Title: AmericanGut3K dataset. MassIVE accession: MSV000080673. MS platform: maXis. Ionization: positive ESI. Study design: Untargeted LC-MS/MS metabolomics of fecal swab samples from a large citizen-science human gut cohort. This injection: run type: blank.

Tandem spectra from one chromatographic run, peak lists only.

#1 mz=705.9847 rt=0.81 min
(86.0941, 53)
(204.0731, 63)
(258.9464, 71)
(274.7040, 79)
(288.9290, 63)
(400.8784, 69)
(534.7184, 87)
(539.9653, 53)
(557.9778, 53)
(595.4644, 56)
(602.8611, 71)
(619.9681, 61)
(622.7900, 61)
(637.9702, 56)
(644.0107, 1000)
(645.0227, 193)
(646.0368, 56)
(653.3801, 74)
(655.0209, 124)
(663.8212, 58)
(673.9752, 103)
(705.9794, 114)

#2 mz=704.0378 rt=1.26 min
(83.0599, 63)
(242.9470, 72)
(294.2387, 89)
(307.0097, 66)
(438.8555, 49)
(494.8665, 83)
(506.9686, 54)
(543.1556, 75)
(556.8560, 49)
(559.0146, 52)
(569.7046, 46)
(578.3660, 52)
(595.1580, 49)
(601.8073, 89)
(603.0211, 69)
(606.3719, 77)
(622.0303, 80)
(643.8925, 52)
(644.0063, 1000)
(645.0118, 178)
(652.7620, 72)
(685.9818, 66)

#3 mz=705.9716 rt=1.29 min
(86.0977, 167)
(87.0928, 94)
(89.1043, 53)
(222.8644, 46)
(235.0424, 87)
(308.8083, 61)
(357.9810, 56)
(393.8499, 65)
(471.9717, 70)
(560.7267, 46)
(602.0149, 80)
(603.0259, 73)
(607.7975, 56)
(627.7205, 58)
(632.6862, 48)
(643.4495, 63)
(644.0142, 1000)
(645.0279, 291)
(659.1188, 61)
(678.7539, 70)
(685.9728, 102)
(690.7211, 58)

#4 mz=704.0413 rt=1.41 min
(83.0191, 37)
(186.9624, 47)
(351.9539, 33)
(360.8184, 61)
(381.0201, 65)
(390.7650, 37)
(446.3396, 71)
(486.9678, 71)
(491.6741, 49)
(509.2129, 83)
(518.7628, 55)
(544.9002, 37)
(551.9742, 41)
(602.0234, 43)
(617.3577, 49)
(636.7638, 49)
(644.0129, 1000)
(645.0119, 169)
(646.0074, 53)
(670.7256, 37)
(677.7260, 59)
(687.1230, 43)

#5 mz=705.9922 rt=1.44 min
(86.0940, 106)
(86.8800, 122)
(283.9585, 72)
(352.8180, 72)
(373.9651, 109)
(374.9511, 69)
(435.9848, 106)
(436.9130, 69)
(442.5344, 90)
(461.3102, 72)
(474.8263, 106)
(526.7472, 69)
(539.9941, 84)
(602.0236, 125)
(622.7252, 78)
(630.8940, 69)
(638.7499, 65)
(643.9345, 59)
(644.0153, 1000)
(645.8559, 78)
(652.5752, 75)
(674.6325, 81)

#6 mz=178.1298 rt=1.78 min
(91.0511, 438)
(119.0478, 1000)
(149.0114, 301)
(150.0635, 301)
(152.8816, 383)
(168.0249, 233)

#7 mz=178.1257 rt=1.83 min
(81.0650, 59)
(119.0312, 47)
(119.0512, 134)
(132.0015, 53)
(132.9615, 39)
(149.0084, 43)
(158.9390, 43)
(160.9588, 67)
(178.1218, 1000)

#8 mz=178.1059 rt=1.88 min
(96.9395, 167)
(99.0027, 265)
(118.9999, 284)
(119.0459, 1000)
(136.9319, 177)
(158.9698, 304)
(160.0688, 275)
(160.9411, 167)

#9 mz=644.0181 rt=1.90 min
(232.9241, 51)
(240.9066, 71)
(269.9424, 57)
(319.1909, 60)
(349.8882, 100)
(350.8962, 80)
(417.2137, 100)
(431.3581, 57)
(455.0898, 68)
(483.3740, 77)
(501.4709, 54)
(503.8828, 66)
(540.4369, 63)
(541.9875, 68)
(554.8693, 77)
(579.0706, 83)
(605.9935, 60)
(622.7748, 68)
(623.0395, 60)
(623.9788, 57)
(641.0048, 140)
(644.0137, 1000)

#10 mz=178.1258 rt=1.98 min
(119.0534, 1000)
(130.9499, 386)
(134.0164, 527)
(149.0124, 737)
(154.9415, 649)
(161.1173, 597)
(173.9927, 842)

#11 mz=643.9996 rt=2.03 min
(145.0466, 352)
(230.0772, 324)
(390.3071, 296)
(447.9093, 338)
(468.9054, 296)
(483.1963, 296)
(510.4594, 591)
(522.9791, 268)
(524.7429, 310)
(534.7566, 324)
(540.0041, 310)
(545.6222, 437)
(547.7458, 338)
(556.2097, 268)
(570.7809, 352)
(572.8872, 394)
(576.8088, 394)
(586.4958, 507)
(602.0228, 901)
(623.0126, 310)
(641.0259, 1000)
(641.4941, 310)

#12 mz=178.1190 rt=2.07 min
(119.0484, 215)
(131.0838, 66)
(147.9697, 56)
(155.9223, 54)
(159.0321, 76)
(167.0204, 85)
(178.1222, 1000)

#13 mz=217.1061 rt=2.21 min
(116.0028, 82)
(160.9009, 53)
(177.0087, 61)
(195.9472, 77)
(198.0475, 90)
(217.1044, 1000)

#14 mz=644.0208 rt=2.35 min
(233.0823, 81)
(261.9085, 50)
(312.0610, 59)
(329.9755, 54)
(366.8713, 68)
(380.1101, 79)
(382.8187, 59)
(432.8342, 70)
(485.2666, 70)
(499.0497, 68)
(499.1260, 63)
(501.8443, 59)
(541.5374, 68)
(557.8857, 54)
(561.3078, 54)
(567.7708, 52)
(602.0444, 68)
(603.0193, 52)
(607.7723, 59)
(640.9986, 142)
(641.5164, 70)
(644.0142, 1000)

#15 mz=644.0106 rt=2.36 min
(117.0692, 49)
(239.0931, 62)
(311.0600, 55)
(312.3166, 57)
(351.9563, 49)
(390.8820, 70)
(406.9487, 49)
(407.8611, 78)
(480.8590, 62)
(486.5765, 88)
(498.0170, 65)
(519.0129, 70)
(547.7970, 57)
(551.7823, 83)
(553.2800, 91)
(559.8704, 52)
(601.7469, 75)
(602.0242, 91)
(603.0269, 73)
(622.0408, 52)
(641.0038, 55)
(644.0080, 1000)

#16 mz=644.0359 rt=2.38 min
(210.9718, 508)
(315.1196, 426)
(334.9618, 476)
(371.3072, 607)
(395.9852, 344)
(433.0092, 312)
(436.8068, 410)
(444.8431, 459)
(456.5081, 344)
(466.2019, 426)
(495.6796, 361)
(512.7095, 344)
(542.4954, 459)
(559.9461, 508)
(576.5625, 426)
(584.3567, 705)
(590.4487, 525)
(595.9699, 459)
(599.0391, 344)
(602.0279, 1000)
(620.0327, 443)
(640.9801, 771)

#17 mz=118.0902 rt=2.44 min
(117.0700, 291)
(117.9723, 53)
(118.0511, 76)
(118.0869, 1000)

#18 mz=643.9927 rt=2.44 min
(124.0806, 681)
(140.0701, 447)
(239.9508, 383)
(248.9754, 447)
(388.9050, 574)
(389.1310, 553)
(394.8322, 447)
(395.2730, 702)
(419.7855, 468)
(425.0038, 404)
(454.0705, 1000)
(455.1742, 532)
(478.3412, 596)
(500.8272, 511)
(520.2471, 426)
(523.5020, 638)
(526.3162, 724)
(553.4988, 702)
(570.7383, 532)
(584.7322, 660)
(618.9518, 511)
(641.0118, 489)

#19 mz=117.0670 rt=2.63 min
(74.9321, 283)
(113.0362, 522)
(115.0583, 217)
(117.0676, 1000)

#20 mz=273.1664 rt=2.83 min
(141.0186, 57)
(142.0703, 43)
(172.9947, 87)
(193.9972, 57)
(207.9398, 54)
(229.9121, 98)
(230.9996, 84)
(233.0042, 43)
(237.1106, 54)
(238.8887, 60)
(239.0866, 51)
(248.9026, 89)
(250.9520, 76)
(250.9825, 106)
(266.8453, 54)
(271.1519, 152)
(273.1678, 1000)

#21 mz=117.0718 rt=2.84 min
(92.9473, 147)
(115.0501, 117)
(117.0692, 1000)

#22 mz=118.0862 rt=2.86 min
(115.0554, 40)
(118.0865, 1000)

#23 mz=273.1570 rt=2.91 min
(134.9362, 364)
(167.0466, 582)
(184.1041, 546)
(186.9248, 455)
(195.8608, 400)
(204.9416, 1000)
(221.0194, 309)
(240.9512, 473)
(241.0425, 437)
(266.9539, 437)

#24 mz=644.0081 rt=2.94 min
(216.8634, 104)
(220.8959, 71)
(271.9382, 68)
(295.0920, 68)
(299.0696, 81)
(332.1160, 71)
(339.2185, 68)
(346.8670, 74)
(417.0783, 84)
(429.1316, 107)
(458.9791, 107)
(474.8022, 84)
(534.8401, 78)
(551.2225, 71)
(564.8223, 107)
(578.0200, 71)
(598.9300, 84)
(602.0397, 78)
(640.3257, 91)
(640.9772, 78)
(642.1585, 129)
(644.0050, 1000)

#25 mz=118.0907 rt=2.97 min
(115.0517, 57)
(116.0585, 60)
(118.0873, 1000)

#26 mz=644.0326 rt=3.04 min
(206.9271, 467)
(274.9160, 351)
(289.9466, 351)
(323.7891, 312)
(332.9253, 338)
(336.0309, 545)
(402.8853, 389)
(408.8118, 442)
(413.0709, 364)
(416.9430, 377)
(478.3328, 455)
(547.9537, 389)
(551.4822, 428)
(556.5243, 377)
(582.8922, 325)
(595.0296, 377)
(596.0890, 312)
(618.9897, 389)
(619.9540, 364)
(623.9210, 389)
(640.9970, 1000)
(641.4808, 351)

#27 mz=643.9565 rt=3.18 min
(132.9905, 702)
(245.1397, 447)
(250.8465, 383)
(251.1633, 873)
(267.0573, 766)
(294.0636, 490)
(319.0493, 447)
(364.2137, 468)
(392.7532, 426)
(457.1697, 894)
(483.7433, 383)
(496.9563, 383)
(500.0071, 468)
(507.0009, 383)
(517.1027, 553)
(544.5237, 1000)
(575.4771, 447)
(582.1190, 574)
(586.9083, 532)
(601.7352, 532)
(602.9895, 511)
(641.0125, 681)

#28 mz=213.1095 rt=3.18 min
(84.9613, 77)
(89.0595, 124)
(131.9376, 74)
(133.0855, 91)
(135.0065, 50)
(138.9992, 53)
(169.1022, 53)
(177.1100, 68)
(195.1271, 271)
(213.1099, 1000)

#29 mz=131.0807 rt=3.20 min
(78.9952, 73)
(86.0961, 1000)
(88.9518, 77)
(97.0061, 150)
(98.9982, 124)
(113.9615, 111)
(114.0565, 98)
(116.9790, 98)
(127.0004, 90)
(129.0663, 77)

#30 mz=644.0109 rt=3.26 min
(172.9470, 101)
(269.0817, 101)
(288.8732, 69)
(302.8630, 63)
(319.1870, 132)
(325.9866, 85)
(333.0368, 85)
(339.2199, 110)
(372.1952, 66)
(380.7538, 88)
(407.8795, 126)
(453.2997, 66)
(463.1271, 72)
(483.7787, 107)
(554.9742, 97)
(555.9316, 76)
(557.0959, 69)
(582.3300, 97)
(586.0092, 66)
(604.9819, 79)
(622.0430, 116)
(644.0137, 1000)

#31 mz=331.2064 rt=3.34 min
(121.0994, 22)
(126.1225, 32)
(141.0520, 19)
(149.0027, 15)
(161.0132, 22)
(169.1885, 16)
(209.0495, 30)
(214.0127, 16)
(229.0854, 29)
(236.9682, 15)
(240.1698, 15)
(243.8812, 17)
(247.0583, 19)
(250.0766, 18)
(253.0290, 25)
(262.9436, 24)
(264.9434, 27)
(272.0753, 16)
(275.0675, 21)
(297.1799, 15)
(329.1951, 181)
(331.2096, 1000)

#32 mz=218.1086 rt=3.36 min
(82.9447, 489)
(131.0836, 911)
(150.9493, 1000)
(153.0253, 600)
(171.0293, 489)
(171.9636, 622)
(176.0375, 600)
(187.1562, 866)
(191.0603, 378)

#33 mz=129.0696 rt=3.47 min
(124.9673, 91)
(129.0702, 1000)

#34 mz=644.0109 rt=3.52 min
(151.1121, 96)
(172.9936, 67)
(228.2047, 90)
(270.9062, 76)
(318.8621, 76)
(322.9654, 79)
(323.2243, 70)
(356.8747, 65)
(366.0241, 98)
(433.8784, 70)
(448.2709, 101)
(451.0446, 93)
(467.0385, 81)
(486.9973, 67)
(491.1131, 67)
(536.6457, 101)
(539.0316, 87)
(567.2744, 93)
(579.3165, 70)
(598.9020, 121)
(600.8311, 115)
(644.0062, 1000)

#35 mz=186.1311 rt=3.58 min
(74.9509, 60)
(89.9381, 51)
(98.9858, 79)
(112.9711, 70)
(117.9787, 133)
(124.9635, 117)
(127.0947, 187)
(145.1091, 321)
(155.9770, 108)
(163.1137, 1000)
(163.9668, 86)
(164.1163, 98)
(171.9551, 60)
(181.1264, 194)

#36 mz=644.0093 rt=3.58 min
(254.0726, 98)
(275.0007, 102)
(297.0316, 68)
(338.8299, 75)
(339.9906, 102)
(367.0767, 95)
(377.9483, 81)
(429.0219, 115)
(440.7853, 64)
(486.9922, 98)
(497.1780, 58)
(526.9586, 58)
(534.9645, 81)
(546.9096, 58)
(564.0048, 75)
(592.9800, 75)
(596.7396, 64)
(598.1169, 64)
(618.7307, 102)
(622.0351, 78)
(625.0963, 85)
(644.0090, 1000)

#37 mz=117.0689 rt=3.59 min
(91.0560, 207)
(94.9427, 293)
(105.0282, 304)
(115.0518, 228)
(117.0695, 1000)

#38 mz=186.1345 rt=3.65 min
(84.9600, 64)
(99.0602, 76)
(107.0521, 58)
(114.9707, 52)
(117.0713, 54)
(124.0100, 82)
(127.0912, 148)
(131.0844, 128)
(135.0817, 87)
(143.9918, 60)
(145.1043, 227)
(146.9656, 60)
(157.0967, 113)
(159.1190, 101)
(162.0114, 62)
(163.1143, 1000)
(166.9173, 54)
(174.0254, 91)
(179.9604, 66)
(181.1265, 229)
(181.9471, 109)
(186.1333, 115)

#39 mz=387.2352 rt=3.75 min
(115.0394, 361)
(117.0657, 301)
(131.0862, 434)
(173.9590, 265)
(180.8872, 229)
(190.8986, 265)
(204.9704, 446)
(210.9022, 229)
(215.1789, 241)
(265.0703, 470)
(302.9903, 566)
(324.1177, 241)
(324.9621, 265)
(344.1945, 506)
(369.1711, 193)
(369.3531, 193)
(385.3441, 229)
(387.2375, 1000)

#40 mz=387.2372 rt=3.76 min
(119.0510, 98)
(121.0562, 119)
(167.0193, 103)
(236.9239, 108)
(259.1981, 103)
(273.1638, 175)
(308.7906, 88)
(308.9987, 113)
(327.1323, 191)
(327.8816, 98)
(346.8603, 103)
(347.0997, 88)
(371.2144, 119)
(385.2001, 124)
(387.2354, 1000)

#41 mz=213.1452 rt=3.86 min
(85.0295, 111)
(89.0577, 66)
(125.9891, 109)
(131.9241, 34)
(149.0099, 60)
(167.0071, 55)
(168.0180, 77)
(175.0662, 51)
(180.0212, 51)
(195.1233, 45)
(210.8291, 72)
(210.8777, 72)
(213.1451, 1000)

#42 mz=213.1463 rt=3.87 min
(115.9560, 44)
(118.9996, 54)
(135.0826, 54)
(152.9467, 117)
(152.9721, 58)
(176.9401, 154)
(183.0581, 44)
(188.9706, 96)
(195.1293, 192)
(200.0977, 77)
(213.1455, 1000)

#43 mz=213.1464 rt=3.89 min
(93.0656, 51)
(123.0780, 26)
(142.9479, 38)
(149.9414, 57)
(168.1372, 45)
(176.9375, 41)
(181.1198, 41)
(195.1165, 65)
(209.2038, 38)
(213.1465, 1000)

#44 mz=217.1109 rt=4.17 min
(125.1307, 412)
(134.8836, 431)
(149.0497, 588)
(192.9579, 333)
(193.0340, 314)
(194.9466, 431)
(195.0204, 686)
(197.9705, 490)
(198.1165, 1000)
(204.0938, 725)

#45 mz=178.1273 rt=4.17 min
(91.0519, 516)
(91.0723, 422)
(114.9704, 422)
(119.0471, 1000)
(132.0096, 484)
(150.0158, 360)
(154.9364, 250)
(155.9763, 406)
(169.1010, 484)

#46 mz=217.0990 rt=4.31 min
(93.0693, 696)
(129.0699, 674)
(151.9353, 1000)
(153.0930, 370)
(195.0303, 609)
(203.0852, 522)

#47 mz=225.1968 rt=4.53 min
(114.9736, 50)
(117.0684, 56)
(141.1227, 50)
(142.1050, 50)
(177.9597, 103)
(197.9584, 78)
(199.9965, 45)
(201.7836, 84)
(201.9500, 47)
(207.0564, 50)
(208.9465, 112)
(213.0939, 84)
(221.0713, 95)
(223.1082, 75)
(225.1981, 1000)

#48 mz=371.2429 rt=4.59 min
(137.0550, 62)
(145.0190, 91)
(182.1055, 83)
(204.9751, 64)
(207.0499, 96)
(272.8914, 59)
(279.1370, 110)
(283.0553, 75)
(297.9852, 94)
(309.2103, 64)
(312.7063, 59)
(315.0049, 64)
(325.2011, 89)
(328.8319, 110)
(337.0981, 62)
(339.0014, 158)
(348.0059, 78)
(353.0362, 54)
(353.8023, 99)
(355.1556, 62)
(368.0098, 80)
(371.2421, 1000)

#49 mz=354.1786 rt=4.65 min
(136.0124, 636)
(189.0450, 727)
(200.1718, 500)
(210.9254, 614)
(211.8582, 659)
(234.9247, 568)
(250.9519, 1000)
(259.0672, 841)
(309.1918, 455)
(313.1592, 455)
(327.8822, 682)
(354.1767, 568)

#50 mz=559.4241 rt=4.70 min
(115.0718, 126)
(117.0921, 587)
(118.0957, 148)
(146.0935, 130)
(175.1319, 924)
(176.1310, 112)
(214.9144, 144)
(233.1728, 610)
(243.9192, 179)
(251.1885, 247)
(259.0139, 144)
(272.9052, 112)
(291.2208, 148)
(399.1724, 161)
(401.0161, 126)
(424.3530, 121)
(482.0857, 112)
(517.9978, 135)
(528.9995, 238)
(541.3937, 1000)
(542.3983, 363)
(559.4160, 148)

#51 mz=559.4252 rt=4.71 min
(84.0823, 176)
(106.9642, 199)
(117.0894, 1000)
(140.0677, 153)
(151.0103, 237)
(175.1355, 741)
(220.2195, 282)
(227.1672, 313)
(233.1782, 565)
(245.0575, 191)
(254.9418, 145)
(264.0501, 199)
(309.1967, 160)
(415.2644, 183)
(435.0427, 160)
(473.1021, 229)
(497.8279, 160)
(527.2386, 199)
(541.3945, 702)
(542.4066, 374)
(543.9175, 252)
(559.4279, 687)

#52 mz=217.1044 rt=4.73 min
(190.1163, 97)
(198.1853, 84)
(205.0985, 84)
(217.1049, 1000)

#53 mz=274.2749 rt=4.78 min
(80.9504, 65)
(106.9600, 52)
(123.0641, 68)
(151.8668, 79)
(167.0789, 87)
(170.0168, 60)
(215.1058, 63)
(217.0266, 71)
(239.9396, 93)
(256.2581, 98)
(258.1010, 84)
(274.2756, 1000)

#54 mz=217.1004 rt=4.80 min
(95.0877, 657)
(97.9943, 1000)
(120.0819, 657)
(129.9800, 657)
(141.1254, 828)
(157.1063, 657)
(162.0798, 771)
(176.1283, 657)
(197.8669, 971)
(199.1369, 828)

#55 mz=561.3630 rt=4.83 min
(112.1069, 100)
(117.0903, 100)
(163.0198, 100)
(240.9208, 83)
(284.9745, 55)
(291.2195, 76)
(365.1718, 76)
(381.1432, 76)
(385.2350, 104)
(417.9756, 69)
(427.1715, 80)
(451.4862, 97)
(472.0708, 59)
(485.0604, 86)
(499.9529, 118)
(539.2971, 55)
(541.1817, 73)
(542.3508, 76)
(561.3672, 1000)

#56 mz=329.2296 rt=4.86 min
(113.0983, 72)
(132.9867, 85)
(151.1482, 94)
(175.1143, 66)
(183.0585, 76)
(233.1377, 82)
(261.0318, 85)
(265.1205, 76)
(266.1669, 107)
(278.9116, 82)
(281.1590, 72)
(283.9158, 72)
(287.0312, 53)
(288.9495, 76)
(291.9340, 63)
(305.9417, 88)
(310.2539, 69)
(311.1349, 69)
(311.2043, 69)
(327.1993, 63)
(327.2302, 138)
(329.2288, 1000)

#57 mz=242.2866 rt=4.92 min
(115.9553, 115)
(149.1174, 64)
(242.2849, 1000)

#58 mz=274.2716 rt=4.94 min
(85.1045, 99)
(123.1165, 88)
(131.0045, 82)
(174.8652, 74)
(178.9367, 91)
(184.8607, 52)
(189.1282, 60)
(206.0412, 85)
(211.9859, 63)
(216.9215, 63)
(252.1660, 104)
(256.2653, 60)
(274.2727, 1000)

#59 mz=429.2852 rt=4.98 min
(176.9369, 90)
(186.9168, 104)
(199.1117, 101)
(204.0253, 101)
(260.1674, 56)
(272.9120, 90)
(300.8311, 80)
(311.1006, 69)
(323.7391, 62)
(342.2885, 83)
(364.0973, 80)
(383.1352, 90)
(383.2137, 97)
(396.3000, 139)
(401.1134, 122)
(407.0394, 66)
(427.0503, 73)
(429.2816, 1000)

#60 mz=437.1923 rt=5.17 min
(132.8257, 105)
(154.9860, 54)
(189.0053, 88)
(241.1180, 112)
(244.1010, 81)
(273.9794, 78)
(283.0142, 125)
(284.6974, 102)
(302.0811, 98)
(321.1203, 81)
(333.9442, 78)
(338.7505, 105)
(339.2218, 68)
(358.2207, 71)
(402.0711, 88)
(402.9580, 61)
(405.2123, 88)
(417.3360, 88)
(435.2309, 54)
(437.1961, 1000)

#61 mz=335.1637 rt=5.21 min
(107.0984, 86)
(113.0950, 64)
(117.0736, 105)
(129.0703, 64)
(167.0905, 86)
(169.0988, 93)
(173.1183, 54)
(185.0948, 67)
(198.9813, 93)
(214.9537, 144)
(217.0847, 109)
(227.2025, 70)
(232.9862, 73)
(252.0292, 57)
(255.0155, 102)
(274.9983, 51)
(282.8805, 57)
(283.1663, 93)
(313.1997, 77)
(335.1612, 1000)

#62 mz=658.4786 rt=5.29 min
(117.0926, 1000)
(135.1031, 110)
(164.9208, 114)
(175.1045, 152)
(175.1344, 400)
(189.0343, 100)
(203.9643, 110)
(231.1613, 107)
(233.1690, 103)
(233.1947, 145)
(253.1119, 97)
(291.2070, 65)
(349.2627, 155)
(367.2515, 79)
(391.3130, 103)
(451.0157, 86)
(465.3351, 72)
(465.3689, 117)
(468.9561, 72)
(480.8561, 100)
(504.9594, 107)
(641.0378, 83)

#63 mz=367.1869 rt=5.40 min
(80.9327, 93)
(154.9832, 61)
(171.1396, 90)
(200.1564, 54)
(241.0168, 80)
(247.0170, 70)
(275.1513, 58)
(279.9888, 70)
(311.9461, 61)
(315.1762, 87)
(321.7978, 70)
(325.1953, 125)
(331.2222, 99)
(345.0463, 70)
(347.0388, 87)
(348.8755, 112)
(365.1116, 80)
(365.1843, 125)
(367.1888, 1000)
